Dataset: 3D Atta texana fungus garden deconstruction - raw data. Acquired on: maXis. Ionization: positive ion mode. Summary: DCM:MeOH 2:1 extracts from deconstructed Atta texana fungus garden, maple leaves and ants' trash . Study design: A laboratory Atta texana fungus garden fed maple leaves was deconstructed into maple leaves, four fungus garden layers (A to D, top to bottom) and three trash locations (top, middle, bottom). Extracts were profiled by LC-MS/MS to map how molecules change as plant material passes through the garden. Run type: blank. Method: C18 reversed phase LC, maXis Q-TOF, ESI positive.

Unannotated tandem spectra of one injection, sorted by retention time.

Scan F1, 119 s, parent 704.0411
strong (>30%): 644.0129
medium (5-30%): 266.8408 299.0508 303.0219 373.9156 516.7780 602.0204 622.0258 645.0075
weak (<5%): 301.0506 335.8811 484.4602 623.0317 625.6929 684.9601 685.8003

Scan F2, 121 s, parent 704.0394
strong (>30%): 644.0148
medium (5-30%): 132.9648 278.0417 332.9355 350.9498 356.8599 602.0379 645.0058

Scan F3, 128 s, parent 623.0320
strong (>30%): 477.9895 540.0059 558.0169 623.0312
medium (5-30%): 289.9431 331.9545 351.9584 393.9705 413.9763 415.9727 455.9868 457.9843 475.9941 541.0093 559.0191
weak (<5%): 287.9473 290.9287 291.9389 329.9575 353.9545 373.9630 478.9892

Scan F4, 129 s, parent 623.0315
strong (>30%): 477.9901 540.0062 558.0178 623.0324
medium (5-30%): 289.9429 329.9567 331.9551 351.9593 393.9701 413.9779 415.9723 455.9872 457.9839 475.9947 478.9882 541.0089
weak (<5%): 287.9475 290.9300 291.9378 395.9699 411.9810 559.0236

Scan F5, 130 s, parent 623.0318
strong (>30%): 477.9893 540.0058 558.0165 623.0322
medium (5-30%): 289.9428 331.9540 351.9587 353.9559 393.9701 413.9773 415.9730 455.9876 457.9840 475.9919 541.0078
weak (<5%): 287.9462 290.9262 311.9511 329.9564 333.9501 373.9637 478.9916

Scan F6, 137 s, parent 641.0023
strong (>30%): 602.0223
medium (5-30%): 236.0634 257.0742 364.9843 393.9703 479.8770 599.9594 603.0656

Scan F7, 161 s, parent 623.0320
strong (>30%): 477.9892 540.0057 558.0175 623.0322
medium (5-30%): 289.9462 291.9392 331.9536 351.9605 353.9558 393.9706 413.9770 415.9709 455.9889 457.9818 475.9933 541.0087
weak (<5%): 287.9463 311.9457 329.9566 373.9663 395.9691 478.9889

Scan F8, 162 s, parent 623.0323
strong (>30%): 477.9901 540.0060 558.0161 623.0311
medium (5-30%): 289.9430 331.9531 351.9614 353.9547 393.9691 395.9661 413.9758 415.9720 455.9882 457.9817 475.9936 541.0057
weak (<5%): 287.9477 290.9279 329.9572 333.9477 373.9626 478.9884

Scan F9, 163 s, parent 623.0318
strong (>30%): 477.9906 540.0067 623.0322
medium (5-30%): 287.9485 289.9410 290.9291 331.9522 351.9599 393.9698 413.9778 415.9723 455.9880 457.9809 475.9935 541.0086 558.0175
weak (<5%): 269.9360 291.9391 353.9547 373.9644 395.9690 559.0214

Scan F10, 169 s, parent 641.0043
strong (>30%): 411.1124 602.0270
medium (5-30%): 213.0059 221.0383 332.9367 353.4160 374.1212 408.8831 464.2236 582.0093

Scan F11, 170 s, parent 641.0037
strong (>30%): 226.1179 602.0223
medium (5-30%): 158.9613 241.0940 251.0637 328.8424 358.0210 370.8279 377.8813 386.9602 439.1553 540.0164 544.8912 588.7173 604.0367

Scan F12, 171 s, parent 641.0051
strong (>30%): 602.0267
medium (5-30%): 120.0808 215.0524 219.0091 226.1147 229.0693 289.9844 381.3153 416.7859 456.0578 464.1729 526.2820 547.2043 579.3488 601.7479 603.0341 641.0076

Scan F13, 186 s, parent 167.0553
strong (>30%): 95.0491 107.0644 120.0825 121.0457 124.0872 133.0155 135.0101 151.0274

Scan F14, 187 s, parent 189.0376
strong (>30%): 169.0343
medium (5-30%): 132.0652 133.0135 146.0948 147.0590 149.0475 151.0250 152.0201 165.0076 167.0577 170.0363 187.0439

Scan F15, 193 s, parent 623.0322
strong (>30%): 477.9884 540.0059 558.0150 623.0318
medium (5-30%): 289.9409 331.9542 351.9595 393.9700 413.9767 415.9716 455.9873 457.9822 475.9929 541.0092
weak (<5%): 269.9363 287.9479 290.9290 291.9388 329.9573 333.9473 353.9555 478.9870

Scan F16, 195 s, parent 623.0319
strong (>30%): 477.9901 540.0067 558.0170 623.0324
medium (5-30%): 289.9441 331.9542 351.9598 393.9686 413.9768 415.9734 455.9885 457.9822 475.9936 541.0092
weak (<5%): 269.9359 287.9455 291.9421 329.9560 353.9532 373.9628 391.9754 411.9815

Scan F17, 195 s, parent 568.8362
strong (>30%): 226.1226 230.1134
medium (5-30%): 103.0527 169.1322 228.1615 242.1473 255.1356 261.0282 289.0646 322.9029 325.1007 339.1900 409.0117 411.0300 452.8280 466.2672 468.2420 533.0691 553.3223

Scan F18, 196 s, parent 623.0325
strong (>30%): 477.9891 540.0067 558.0172 623.0320
medium (5-30%): 289.9423 331.9536 351.9617 353.9543 393.9706 395.9656 413.9783 415.9742 455.9867 475.9940 541.0094
weak (<5%): 269.9387 311.9471 333.9501 373.9652 416.9622 457.9875 478.9900

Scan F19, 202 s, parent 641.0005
strong (>30%): 518.0011 573.9550 602.0265 641.0040
medium (5-30%): 138.0658 281.1367 315.9770 338.9355 384.2495 401.2319 441.1530 480.0038 507.1856 520.7374 603.0336 637.9561

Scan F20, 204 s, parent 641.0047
strong (>30%): 602.0174
medium (5-30%): 135.0038 151.0132 251.0922 317.9698 328.1338 352.0929 355.0372 432.4688 473.9013 540.0189 554.0157 582.0159 603.0254

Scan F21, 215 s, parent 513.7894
strong (>30%): 245.1137
medium (5-30%): 120.0816 167.1223 171.1528 172.1488 181.0928 217.1377 246.1090 247.1192 261.1608 306.1433 342.1911 358.2108 390.2077 427.2701 455.2637 456.2635 472.2892 474.2967 486.2740
weak (<5%): 98.0567 343.1849

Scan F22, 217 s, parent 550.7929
strong (>30%): 230.1132
medium (5-30%): 136.0854 155.0803 183.0654 183.1438 184.1169 212.1019 213.0815 217.1419 231.1128 235.1408 245.1301 252.1364 263.1323 267.1281 268.1856 337.2179 338.2184 344.2358 365.2200 366.2290 408.1966

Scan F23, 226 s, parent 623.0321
strong (>30%): 477.9892 540.0068 558.0164 623.0327
medium (5-30%): 289.9431 331.9538 351.9591 353.9585 393.9702 413.9767 415.9705 455.9897 457.9821 475.9946 541.0078
weak (<5%): 287.9491 290.9257 291.9393 333.9481 373.9642 395.9687 559.0195

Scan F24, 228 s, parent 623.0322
strong (>30%): 477.9880 540.0057 558.0161 623.0318
medium (5-30%): 289.9426 331.9536 351.9606 393.9712 413.9782 415.9733 455.9885 457.9834 475.9947 541.0087
weak (<5%): 287.9461 291.9381 353.9539 373.9651 395.9668 478.9876 559.0201

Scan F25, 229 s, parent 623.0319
strong (>30%): 477.9897 540.0056 558.0167 623.0313
medium (5-30%): 289.9421 331.9549 351.9607 353.9546 393.9704 413.9770 415.9732 455.9873 457.9832 475.9934 478.9866 541.0073 559.0171
weak (<5%): 291.9424 329.9603 333.9511 352.9454 373.9625

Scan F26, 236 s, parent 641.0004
strong (>30%): 232.9168 253.0586 266.1442 315.1121 320.8997 342.9071 414.9651 439.8863 455.9966 464.9387 469.9803 524.9630 545.0330 550.7455 582.0253 602.0356 603.0243

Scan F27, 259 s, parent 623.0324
strong (>30%): 477.9884 540.0061 558.0162 623.0315
medium (5-30%): 331.9543 351.9583 353.9543 393.9713 395.9674 413.9767 415.9742 455.9873 457.9831 475.9935 541.0095
weak (<5%): 269.9349 287.9475 289.9412 290.9263 352.9429 373.9633 559.0167

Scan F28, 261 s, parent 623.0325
strong (>30%): 477.9893 540.0052 558.0162 623.0313
medium (5-30%): 289.9445 331.9546 351.9615 393.9727 413.9768 415.9723 455.9872 457.9850 475.9941 541.0112
weak (<5%): 125.9913 269.9366 287.9477 329.9574 353.9543 395.9669 411.9812 478.9854

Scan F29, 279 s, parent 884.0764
strong (>30%): 263.0561 264.0585
medium (5-30%): 195.0698 197.1240 261.1117 265.0563 269.9496 298.9835 299.1115 333.0110 344.0741 376.9908 447.0370 644.0075
weak (<5%): 215.9691 239.0994 376.8251 482.9712 624.0416 691.9037 708.6877 850.8574

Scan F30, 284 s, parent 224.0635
strong (>30%): 121.0610 124.9480 131.9784 135.0048 143.1181 144.1253 149.0586 149.0978 151.1025 158.0730 169.0774 177.9485 178.1277 179.0884 182.0502 188.0576 191.0033 193.0016 204.9310 207.0360 209.0209 218.0376

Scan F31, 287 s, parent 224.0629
strong (>30%): 115.9548 131.9745 134.0136 134.0587 149.0267 151.0975 166.0894 167.0852 182.9971 190.9625 190.9980 207.0280 211.0107 215.1017

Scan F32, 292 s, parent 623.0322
strong (>30%): 477.9891 540.0057 558.0173 623.0323
medium (5-30%): 289.9442 331.9535 351.9588 353.9545 393.9693 413.9761 415.9721 455.9872 457.9829 475.9940 541.0079
weak (<5%): 290.9298 291.9411 311.9458 329.9556 333.9506 373.9651 395.9648

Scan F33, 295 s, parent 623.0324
strong (>30%): 477.9907 540.0064 558.0170 623.0334
medium (5-30%): 287.9486 289.9427 331.9535 351.9607 353.9574 393.9695 413.9781 415.9719 455.9883 475.9954 541.0099
weak (<5%): 204.9740 290.9263 311.9465 349.9647 373.9663 457.9814 478.9852

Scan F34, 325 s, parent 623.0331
strong (>30%): 477.9887 540.0054 558.0169 623.0315
medium (5-30%): 269.9362 287.9468 289.9408 291.9360 311.9495 331.9534 351.9596 352.9401 353.9517 373.9619 393.9705 413.9777 415.9724 455.9846 457.9817 475.9931 478.9909 541.0107

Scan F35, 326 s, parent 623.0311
strong (>30%): 477.9887 540.0064 558.0171 623.0327
medium (5-30%): 289.9435 290.9295 329.9567 331.9554 333.9483 351.9607 353.9547 393.9708 395.9644 413.9783 415.9722 455.9885 457.9857 475.9950 478.9856 541.0084
weak (<5%): 291.9397 559.0173

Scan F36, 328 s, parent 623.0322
strong (>30%): 477.9898 540.0057 558.0160 623.0328
medium (5-30%): 269.9375 289.9434 290.9255 329.9589 331.9525 351.9600 353.9539 373.9647 393.9695 413.9776 415.9731 455.9869 457.9820 475.9928 541.0071
weak (<5%): 291.9393 311.9484 478.9855

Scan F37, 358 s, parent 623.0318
strong (>30%): 477.9893 540.0062 558.0160 623.0334
medium (5-30%): 269.9382 289.9412 290.9250 329.9575 331.9535 333.9511 351.9615 353.9533 373.9618 393.9697 413.9780 415.9705 455.9877 457.9844 475.9937 478.9857 541.0071
weak (<5%): 291.9368

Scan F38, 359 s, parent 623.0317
strong (>30%): 477.9876 540.0056 558.0159 623.0317
medium (5-30%): 245.9359 269.9352 287.9481 289.9441 290.9267 291.9370 331.9525 351.9614 353.9562 373.9648 393.9692 413.9762 415.9720 455.9866 457.9839 475.9939 478.9830 541.0100

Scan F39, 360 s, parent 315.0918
strong (>30%): 225.0437 283.0302 299.0607
medium (5-30%): 207.0321 226.0420 227.0208 247.0098 265.0146 266.9980 268.9798 281.0479 284.0319 285.0290 300.0620 301.0573
weak (<5%): 109.0980 155.1102 259.1497 268.0005 282.0536 287.0060 306.0398

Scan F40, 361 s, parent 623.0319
strong (>30%): 477.9884 540.0067 558.0165 623.0319
medium (5-30%): 287.9485 331.9543 351.9587 393.9701 413.9762 415.9728 455.9883 457.9824 475.9940 541.0107
weak (<5%): 245.9357 269.9363 289.9437 290.9251 329.9580 353.9580 395.9642 478.9861

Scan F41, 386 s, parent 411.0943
strong (>30%): 411.0941
medium (5-30%): 209.0321 225.0432 226.0443 226.0654 227.0405
weak (<5%): 193.0518 210.0352 212.1072 228.0224 229.0451 231.0582 281.1346 291.0129 307.1789 363.1168

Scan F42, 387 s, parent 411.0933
strong (>30%): 411.0932
medium (5-30%): 225.0467 225.0627 227.0411 301.0585
weak (<5%): 149.0242 167.0611 169.0562 193.0034 223.0709 224.0614 226.0412 226.0648 228.0173 228.0349 229.0396 251.0395 283.0453 299.0624 302.0564 303.0632 370.0537

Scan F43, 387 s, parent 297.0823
strong (>30%): 225.0425 266.9985 283.0300
medium (5-30%): 226.0428 227.0244 248.9878 265.0172 268.0001 268.9928 281.0495 282.0511 284.0288 285.0304
weak (<5%): 229.0061 247.0111 249.9912 266.0236 295.1580

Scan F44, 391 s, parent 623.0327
strong (>30%): 477.9885 540.0056 558.0165 623.0309
medium (5-30%): 125.9920 269.9379 287.9455 289.9436 331.9519 351.9606 353.9588 393.9703 413.9780 415.9737 455.9867 457.9878 475.9943 541.0100
weak (<5%): 333.9507 373.9602 395.9651 478.9867

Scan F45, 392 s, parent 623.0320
strong (>30%): 477.9887 540.0051 558.0161 623.0332
medium (5-30%): 269.9363 274.9310 289.9416 290.9249 291.9391 331.9542 351.9600 353.9554 393.9704 413.9753 415.9736 455.9887 457.9845 475.9933 478.9923 541.0059
weak (<5%): 287.9459 333.9514

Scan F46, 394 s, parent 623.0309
strong (>30%): 393.9688 477.9887 540.0062 558.0165 623.0320
medium (5-30%): 289.9455 292.9238 331.9533 351.9589 353.9571 373.9653 395.9669 413.9775 415.9741 455.9879 457.9839 475.9937 478.9914 541.0081
weak (<5%): 248.9795 287.9483 290.9263

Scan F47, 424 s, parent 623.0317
strong (>30%): 477.9897 540.0067 623.0322
medium (5-30%): 289.9460 290.9275 291.9384 331.9542 351.9603 373.9637 393.9710 395.9680 413.9775 415.9744 455.9870 457.9855 475.9929 541.0107 558.0156 559.0192
weak (<5%): 269.9354 311.9492 333.9471

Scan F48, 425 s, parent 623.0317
strong (>30%): 477.9896 540.0049 558.0164 623.0322
medium (5-30%): 289.9431 291.9392 331.9543 351.9616 353.9579 393.9708 413.9765 415.9727 455.9884 457.9857 475.9926 478.9892 541.0070
weak (<5%): 311.9506 333.9508 352.9452 395.9658 559.0211

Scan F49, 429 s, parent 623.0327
strong (>30%): 477.9897 540.0054 558.0148 623.0302
medium (5-30%): 125.9901 204.9742 245.9358 289.9430 331.9533 333.9501 351.9587 393.9700 413.9727 415.9734 455.9857 457.9789 475.9948 478.9892 541.0042
weak (<5%): 311.9460 353.9569 559.0134

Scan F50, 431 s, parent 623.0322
strong (>30%): 477.9911 540.0074 558.0171 623.0338
medium (5-30%): 289.9429 331.9546 333.9490 351.9596 353.9567 373.9634 393.9713 413.9766 415.9734 455.9868 457.9846 475.9937 478.9895 541.0095 559.0173
weak (<5%): 267.9422 269.9357 287.9506

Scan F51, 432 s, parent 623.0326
strong (>30%): 477.9898 540.0052 558.0184 623.0313
medium (5-30%): 287.9472 289.9443 290.9275 291.9417 329.9582 331.9540 351.9592 393.9709 413.9766 415.9730 455.9867 457.9860 475.9940 478.9927 541.0091
weak (<5%): 333.9534 353.9539 559.0214

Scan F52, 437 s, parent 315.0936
strong (>30%): 225.0425 266.9991 283.0299 284.0292 299.0612
medium (5-30%): 207.0307 226.0433 227.0331 229.0027 247.0119 248.9898 265.0194 266.0214 268.0000 268.9966 281.0510 285.0269 286.0232 300.0627 301.0600
weak (<5%): 223.0274 282.0511

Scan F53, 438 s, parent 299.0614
strong (>30%): 267.0006 283.0290 299.0615
medium (5-30%): 225.0402 227.0228 229.0020 247.0149 265.0214 267.9960 268.9975 281.0477 282.0555 284.0301 285.0259
weak (<5%): 131.0888 135.1187 143.0864 215.0908 229.9917 250.9859 270.0016 286.0234

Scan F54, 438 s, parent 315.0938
strong (>30%): 225.0417 266.9999 283.0317 299.0580 300.0660
medium (5-30%): 110.0824 207.0315 215.0564 226.0435 227.0399 229.0076 248.9947 265.0215 266.0175 267.9978 269.0036 281.0522 282.0555 282.9825 284.0340 285.0240 301.0584

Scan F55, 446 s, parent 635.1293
strong (>30%): 635.1302
medium (5-30%): 223.0660 299.0652 301.0586 356.0713 357.0708
weak (<5%): 167.0574 227.0372 228.0437 245.1551 269.0076 281.0386 285.0129 287.0040 300.0722 302.0525 355.0693 358.0659 361.0334 431.0872 579.0958 617.1049

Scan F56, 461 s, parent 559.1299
strong (>30%): 559.1309
medium (5-30%): 223.0627 225.0474 227.0403 287.0076 299.0630 301.0589 357.0681
weak (<5%): 224.0647 226.0445 285.0091 286.0110 288.0107 300.0612 302.0598 303.0593 305.0157 355.0702 356.0725 358.0679 359.0669 373.0970

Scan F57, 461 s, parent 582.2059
strong (>30%): 167.0556 223.0615 225.0419 299.0605 300.0624 355.0676
medium (5-30%): 224.0614 226.0435 239.0936 281.0550 285.0089 301.0612 303.0195 344.9733 345.9737 356.0714 357.0697 359.0259 360.0256 371.0973 415.0347 416.0384

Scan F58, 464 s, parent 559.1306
strong (>30%): 559.1299
medium (5-30%): 223.0612 224.0638 225.0469 226.0403 227.0415 285.0105 287.0039 299.0624 300.0605 301.0595 302.0604 355.0712 357.0722 358.0592
weak (<5%): 228.0417 269.9900 283.0453 303.0565 356.0699 359.0610 361.0264

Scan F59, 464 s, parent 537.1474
strong (>30%): 223.0668 225.0421 285.0104 299.0604 303.0139 355.0714 356.0735
medium (5-30%): 167.0582 207.0275 227.0418 266.9928 268.9739 281.0534 286.0095 286.9984 300.0671 301.0606 304.0197 357.0689 359.0348 360.0336 535.2684

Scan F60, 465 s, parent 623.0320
strong (>30%): 477.9896 540.0048 623.0326
medium (5-30%): 125.9918 269.9354 289.9429 290.9258 331.9534 351.9606 353.9552 393.9705 413.9739 415.9719 455.9858 457.9849 475.9921 541.0081 558.0145
weak (<5%): 287.9452 291.9410 349.9606 373.9604

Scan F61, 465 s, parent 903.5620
strong (>30%): 537.2496 538.2562 565.2431 625.2651 626.2670 903.5688
medium (5-30%): 239.0900 503.2399 504.2455 521.2590 522.2629 539.2558 566.2500 581.2684 582.2847 607.2545 608.2557 624.2587 627.2689 885.5513 886.5639
weak (<5%): 429.0882

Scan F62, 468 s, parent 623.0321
strong (>30%): 477.9883 540.0052 558.0148 623.0317
medium (5-30%): 289.9420 290.9249 291.9383 331.9532 351.9604 352.9430 391.9754 393.9693 395.9661 413.9751 415.9758 455.9864 457.9828 475.9921 478.9871 541.0115 559.0183
weak (<5%): 287.9504

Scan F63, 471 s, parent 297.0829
strong (>30%): 225.0424 266.9990 283.0305
medium (5-30%): 226.0451 227.0280 247.0144 248.9853 265.0204 268.0010 268.9979 281.0508 284.0309 285.0288
weak (<5%): 207.0342 266.0197
